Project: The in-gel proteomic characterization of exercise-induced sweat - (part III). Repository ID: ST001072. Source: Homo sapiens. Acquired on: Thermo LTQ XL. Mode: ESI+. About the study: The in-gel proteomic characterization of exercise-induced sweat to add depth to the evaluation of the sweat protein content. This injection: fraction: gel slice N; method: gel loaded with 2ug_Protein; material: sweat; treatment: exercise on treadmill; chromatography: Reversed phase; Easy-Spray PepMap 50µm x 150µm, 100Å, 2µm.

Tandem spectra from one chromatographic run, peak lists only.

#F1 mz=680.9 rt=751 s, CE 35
493.0 6
544.9 3
565.9 2
566.9 4
586.3 24
586.9 100
604.3 8
605.2 4
662.7 14

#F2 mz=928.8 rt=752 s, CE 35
792.2 5
793.1 6
796.7 3
813.2 2
814.7 27
832.8 4
834.4 13
835.1 8
852.7 3
892.8 3
909.7 3
910.8 100
911.9 13
928.8 18

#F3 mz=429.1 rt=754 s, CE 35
293.1 3
319.0 6
335.0 8
341.0 100
358.7 8
410.9 4

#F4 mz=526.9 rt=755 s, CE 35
339.0 3
412.9 4
432.0 4
432.9 100
508.1 6
509.0 16
526.9 4

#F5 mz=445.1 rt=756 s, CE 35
331.1 9
341.0 13
351.0 8
424.9 2
426.9 100
427.8 7
429.2 43
444.9 11

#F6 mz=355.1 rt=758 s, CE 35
267.0 100
284.9 17
339.1 3

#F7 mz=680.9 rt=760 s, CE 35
493.0 7
545.1 3
565.9 3
566.9 5
584.9 4
586.2 14
587.0 100
603.3 3
604.3 7
660.0 4
661.9 4
662.8 10

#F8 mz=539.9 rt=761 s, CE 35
425.1 2
428.9 2
445.0 8
445.9 17
520.9 6
522.3 40
522.9 100
540.0 6

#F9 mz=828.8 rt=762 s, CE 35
557.2 4
641.1 3
691.9 16
692.9 18
697.8 2
712.9 3
713.9 10
714.8 30
716.8 2
732.7 6
733.5 13
734.8 53
752.6 8
783.0 3
791.9 4
808.7 6
810.0 24
810.9 100
811.9 4
827.1 2
829.0 28

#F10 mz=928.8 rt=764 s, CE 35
577.1 3
678.9 3
723.1 3
792.8 15
813.3 5
814.0 7
814.8 40
816.6 4
832.5 3
833.1 2
834.0 3
834.7 27
853.4 4
883.2 2
892.8 3
908.8 3
910.2 23
910.8 100
911.9 19
928.9 18

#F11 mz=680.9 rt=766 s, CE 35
493.0 7
545.1 2
566.8 7
585.1 2
586.9 100
603.9 3
604.7 9
662.0 6
662.9 9
681.0 2

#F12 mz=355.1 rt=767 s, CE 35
267.0 100
285.0 16
337.0 2
339.1 4

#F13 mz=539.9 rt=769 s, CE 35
426.0 2
428.6 2
445.0 6
445.9 21
520.9 6
522.0 23
522.9 100
540.1 12

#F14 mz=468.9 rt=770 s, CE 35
332.2 7
333.1 5
353.9 3
354.9 5
372.0 3
374.9 55
392.9 4
422.9 3
426.9 6
440.0 2
444.7 2
448.8 3
450.0 27
451.0 100
451.9 3
468.9 30

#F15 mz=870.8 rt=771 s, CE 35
561.0 100
621.0 6
641.9 5
682.8 9
709.7 7
733.5 7
734.5 31
735.1 35
739.0 7
755.8 49
756.9 100
773.5 9
774.9 30
775.9 26
777.0 71
794.7 11
834.4 9
835.1 11
851.8 41
852.8 77
853.9 5
870.8 26

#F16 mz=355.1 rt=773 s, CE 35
267.0 100
269.1 2
284.9 17
336.8 2
339.1 4

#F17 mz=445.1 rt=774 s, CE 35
309.0 4
331.0 4
341.1 10
351.0 5
368.6 3
426.9 100
427.7 4
428.5 6
429.1 41
444.9 12

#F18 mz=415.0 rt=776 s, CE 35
300.9 7
321.0 5
327.0 100
344.7 12
396.9 11
399.1 5

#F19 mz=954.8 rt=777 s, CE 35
615.2 5
673.1 7
683.1 8
719.0 9
724.8 15
766.9 12
784.9 10
801.0 6
803.2 5
817.8 24
818.8 49
839.7 33
840.6 63
858.3 15
859.0 9
860.3 67
861.0 100
878.5 28
900.7 8
926.4 12
931.5 6
936.5 43

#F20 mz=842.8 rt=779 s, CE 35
561.0 13
654.5 11
705.9 26
707.0 48
710.2 6
727.8 49
728.9 98
745.8 8
746.7 21
747.8 11
748.9 100
765.4 4
766.3 7
767.1 7
779.9 5
805.2 5
806.1 5
822.7 6
823.7 49
824.8 69
825.6 8
842.9 19

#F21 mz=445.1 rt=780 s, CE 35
331.0 11
341.2 12
350.9 10
397.2 2
399.0 3
408.8 2
424.8 4
426.9 100
427.8 7
429.1 55
443.2 3
444.8 9

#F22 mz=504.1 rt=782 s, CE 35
221.1 7
264.9 3
281.0 100
282.1 25
298.3 8
299.0 6
341.1 10
342.1 2
409.3 3
410.1 12
411.0 4
415.1 23
416.0 8
485.3 3
486.0 10
486.9 5

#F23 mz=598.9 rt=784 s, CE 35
462.8 11
467.1 2
483.9 8
484.9 23
503.0 5
504.9 39
522.2 6
535.8 2
541.1 5
552.9 10
554.8 2
557.8 2
563.0 10
575.2 2
577.1 3
577.9 3
579.1 6
580.2 11
580.9 100
581.9 17
598.8 23

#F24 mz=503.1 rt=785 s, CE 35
159.0 2
221.1 6
265.1 3
281.1 100
298.2 3
298.9 6
341.1 8
388.9 5
408.9 15
415.1 26
426.9 2
467.0 6
484.9 35
485.9 3
503.0 4

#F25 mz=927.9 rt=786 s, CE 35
633.9 5
656.0 5
696.9 7
739.9 9
790.6 20
791.9 28
795.3 9
809.5 7
812.8 64
813.9 73
816.7 6
832.0 30
833.0 31
833.9 83
851.3 15
881.8 8
899.5 11
905.0 8
909.2 34
910.1 78
911.0 100
928.1 7

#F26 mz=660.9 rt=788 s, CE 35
473.1 7
523.9 5
524.9 8
528.4 8
529.0 3
542.0 3
545.9 15
546.9 76
564.6 20
566.3 45
567.0 100
584.5 4
599.2 2
616.9 2
622.0 3
624.4 4
640.9 3
641.9 20
643.0 67
643.9 2
661.0 12

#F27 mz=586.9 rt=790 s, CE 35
336.8 3
398.9 3
451.1 3
454.8 3
472.0 6
473.0 12
490.9 5
492.3 15
492.9 100
506.5 3
510.8 9
522.9 3
529.2 3
534.8 3
540.9 7
551.0 5
555.2 3
566.9 5
568.2 22
568.9 91
569.9 3
587.0 19

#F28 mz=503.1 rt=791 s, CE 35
159.0 2
221.1 5
265.2 2
281.2 100
298.3 6
299.0 7
327.2 2
341.1 10
388.8 5
409.0 13
409.8 2
415.1 21
426.9 4
484.4 9
485.0 31
485.9 7
502.9 7

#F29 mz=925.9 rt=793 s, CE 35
573.7 6
654.0 9
717.1 8
721.5 6
788.9 25
789.9 27
793.2 10
796.0 6
810.7 27
811.8 100
829.0 16
829.9 14
830.9 31
832.0 36
849.9 13
862.4 8
879.8 9
883.0 9
907.0 28
907.8 86
908.7 24
925.7 22

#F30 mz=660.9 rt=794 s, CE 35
472.9 5
524.0 2
525.1 8
528.8 6
545.8 8
546.4 6
547.0 43
549.1 3
563.7 4
564.9 8
566.1 18
567.0 100
584.5 7
623.0 2
624.2 2
640.3 3
641.2 3
641.8 8
642.8 41
643.9 3
661.0 8

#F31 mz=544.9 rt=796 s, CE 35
159.0 8
407.7 2
409.0 12
430.4 13
431.1 100
448.7 3
450.8 56
451.8 4
468.0 7
468.9 18
486.4 3
501.1 5
503.7 2
508.7 2
520.0 3
524.8 4
525.9 11
526.9 88
527.9 6
544.8 11

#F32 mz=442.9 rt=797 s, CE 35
159.0 5
221.2 5
306.9 9
316.9 6
327.8 5
329.0 13
343.8 2
348.3 11
349.0 23
355.5 4
362.0 3
369.8 2
387.8 3
398.9 2
410.8 11
423.0 12
423.9 17
424.9 100
426.0 10
442.8 15

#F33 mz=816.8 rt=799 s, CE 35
429.0 4
545.0 15
628.9 5
680.0 15
681.0 38
697.7 4
701.1 8
702.1 35
702.9 98
720.6 42
722.2 23
723.0 100
740.0 11
740.8 14
752.7 4
770.8 5
780.3 8
784.9 4
789.6 4
798.0 21
799.0 45
816.9 9

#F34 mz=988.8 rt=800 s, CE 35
622.8 5
674.3 7
717.0 15
761.2 7
799.8 4
800.9 11
806.0 5
852.0 21
852.9 100
869.8 6
873.8 23
874.9 35
892.9 13
893.9 22
894.8 26
907.3 7
917.0 4
942.8 4
952.0 6
967.9 5
970.3 13
970.9 8

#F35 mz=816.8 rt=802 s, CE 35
430.4 6
431.1 7
545.1 6
586.9 5
629.0 7
680.1 16
680.9 50
701.9 29
702.9 100
719.2 5
720.0 7
720.7 28
721.9 9
722.9 100
740.5 12
766.9 5
770.7 7
778.8 6
780.9 8
797.7 17
798.8 47
799.6 5

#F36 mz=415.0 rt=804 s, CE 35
300.9 19
321.0 6
327.0 100
344.1 3
344.8 8
396.9 14
399.1 5
414.7 2

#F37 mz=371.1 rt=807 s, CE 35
129.0 3
147.0 4
259.0 3
277.0 2
281.0 3
282.0 4
283.0 5
352.8 17
355.1 100

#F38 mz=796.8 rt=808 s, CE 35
295.0 6
525.1 7
567.1 2
659.9 6
660.9 100
664.9 3
682.0 12
682.8 61
700.8 14
702.0 4
702.9 31
720.4 3
760.9 4
778.0 8
778.8 34
796.5 5

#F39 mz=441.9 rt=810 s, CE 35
159.0 19
305.1 8
327.1 15
328.1 22
328.9 3
344.1 3
346.9 31
347.8 34
348.8 3
353.0 6
363.1 3
364.2 4
380.0 3
395.4 5
401.6 4
406.0 5
413.5 3
415.7 5
422.9 100
423.9 91
424.8 42
442.1 11

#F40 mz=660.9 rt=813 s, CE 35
472.9 7
524.1 4
524.9 6
527.9 2
528.9 8
542.8 2
545.8 11
547.0 51
563.2 3
564.1 7
564.9 14
566.4 26
567.0 100
574.8 2
584.7 5
618.7 2
625.0 4
641.2 5
642.0 20
643.0 41
644.0 4
660.9 9

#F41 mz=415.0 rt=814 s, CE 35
300.9 20
321.1 7
327.0 100
344.2 2
344.9 9
396.9 14
399.1 5

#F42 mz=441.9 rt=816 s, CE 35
158.9 23
305.1 7
326.9 8
328.1 14
346.9 36
348.0 22
351.2 5
360.8 7
364.7 6
380.9 5
395.5 6
398.0 4
406.3 7
413.3 6
419.0 4
420.5 5
421.4 11
422.3 5
422.9 100
423.9 80
424.9 34
442.0 9

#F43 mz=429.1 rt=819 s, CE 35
319.0 5
334.9 4
341.0 100
358.5 12
410.9 8

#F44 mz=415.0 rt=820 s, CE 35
300.9 23
321.1 6
327.0 100
344.9 11
396.8 13
399.1 6
414.8 3

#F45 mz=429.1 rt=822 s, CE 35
319.0 5
335.1 3
341.0 100
357.6 4
358.6 10
410.9 10

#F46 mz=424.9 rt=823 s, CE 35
159.0 100
281.0 2
310.7 17
326.2 2
328.9 2
330.4 13
331.0 71
332.9 3
339.0 3
345.0 2
346.0 2
348.5 5
378.5 3
381.1 3
389.2 3
404.8 16
405.9 20
406.9 69
408.0 2
425.0 11

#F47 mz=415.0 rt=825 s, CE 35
300.9 26
320.9 5
327.0 100
344.7 12
396.8 13
399.1 3

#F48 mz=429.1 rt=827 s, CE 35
318.9 7
334.9 4
341.1 100
357.6 2
358.7 11
410.8 10

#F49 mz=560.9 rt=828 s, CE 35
159.1 7
275.1 5
425.0 21
446.1 7
446.9 52
448.5 3
464.4 5
465.8 9
466.9 77
481.0 4
483.9 6
484.6 4
501.3 4
511.6 4
515.1 3
516.7 4
525.0 4
541.8 29
542.9 100
543.8 12
551.1 9
560.8 12

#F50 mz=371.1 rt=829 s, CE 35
129.1 4
147.0 4
259.1 3
277.1 3
281.0 3
282.1 4
283.1 4
352.8 18
355.1 100
370.7 2

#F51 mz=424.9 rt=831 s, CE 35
159.0 100
289.2 2
310.4 3
311.0 17
329.5 5
330.9 64
344.7 4
348.4 3
375.2 2
396.0 3
405.0 7
405.9 17
406.8 67
407.9 7
424.9 11

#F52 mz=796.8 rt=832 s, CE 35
295.0 7
525.0 7
566.8 4
592.9 2
659.4 2
660.8 100
664.7 3
682.1 13
682.9 59
700.6 8
702.9 39
717.0 5
739.2 3
750.9 4
760.7 7
767.9 7
777.5 8
778.2 4
778.8 44
796.6 5

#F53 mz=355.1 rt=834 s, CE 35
267.0 100
269.0 2
285.1 15
336.9 4
339.2 4

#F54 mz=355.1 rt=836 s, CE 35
267.0 100
269.0 2
284.9 16
336.9 5
339.1 5

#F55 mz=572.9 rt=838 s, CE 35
300.9 4
435.8 4
436.9 53
457.3 3
458.3 23
459.0 59
475.9 2
476.9 13
478.2 8
479.0 44
493.1 6
496.7 5
518.5 4
531.1 3
535.5 3
553.0 8
554.1 20
554.9 100
555.9 9
563.3 4
570.8 3
572.8 14

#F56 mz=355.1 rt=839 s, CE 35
267.0 100
285.0 17
336.9 4
339.0 4

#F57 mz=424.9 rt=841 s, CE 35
158.9 100
272.8 3
297.3 2
310.2 6
311.0 18
329.0 2
329.7 5
330.9 58
339.0 3
344.9 3
348.8 8
378.9 2
381.2 2
395.4 3
397.1 2
404.6 8
406.1 36
407.0 39
407.9 5
415.3 4
425.0 13

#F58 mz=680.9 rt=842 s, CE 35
493.0 4
544.0 2
545.0 13
549.3 2
566.0 5
566.9 23
584.8 6
586.2 12
587.0 100
604.2 8
604.9 6
623.4 5
644.5 5
659.8 2
661.7 4
662.9 30
664.2 3
672.7 3
680.8 5

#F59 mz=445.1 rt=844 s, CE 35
294.8 2
308.9 4
331.0 13
341.2 14
346.9 3
351.0 8
365.0 2
398.9 7
409.0 3
425.0 5
426.9 100
427.8 4
429.1 66
435.1 2
435.9 6
444.9 16

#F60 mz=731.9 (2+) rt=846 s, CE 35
447.4 9
527.4 23
545.5 5
586.5 11
595.1 10
595.9 8
596.8 4
604.5 11
616.9 36
617.9 38
637.0 12
638.0 33
655.0 6
664.1 5
668.5 8
673.8 8
682.6 5
709.4 6
713.0 49
713.8 39
714.5 100
720.1 5

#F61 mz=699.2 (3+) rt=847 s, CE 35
561.5 3
563.0 39
566.7 3
580.6 4
584.9 72
602.2 6
604.8 62
605.9 5
621.9 4
641.9 4
642.5 4
658.1 8
662.8 5
668.9 4
671.9 4
672.6 6
677.4 9
679.4 5
680.2 7
680.8 100
681.7 10
698.9 29

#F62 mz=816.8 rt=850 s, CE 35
429.0 5
430.6 5
544.9 6
679.8 10
681.0 46
701.9 20
702.9 75
720.3 10
721.0 16
722.9 100
739.8 6
740.7 8
756.2 7
768.0 4
780.3 6
786.4 8
792.4 15
797.7 26
798.7 50
799.3 5
800.4 11
816.9 7

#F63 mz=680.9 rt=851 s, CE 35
493.1 8
544.1 5
545.0 17
565.9 8
566.8 24
583.7 4
584.9 4
586.4 22
587.1 100
603.4 4
604.5 17
632.1 4
653.9 3
659.9 4
661.0 5
661.9 9
662.7 38
663.5 7
665.7 5
667.6 7
670.0 4
680.8 6
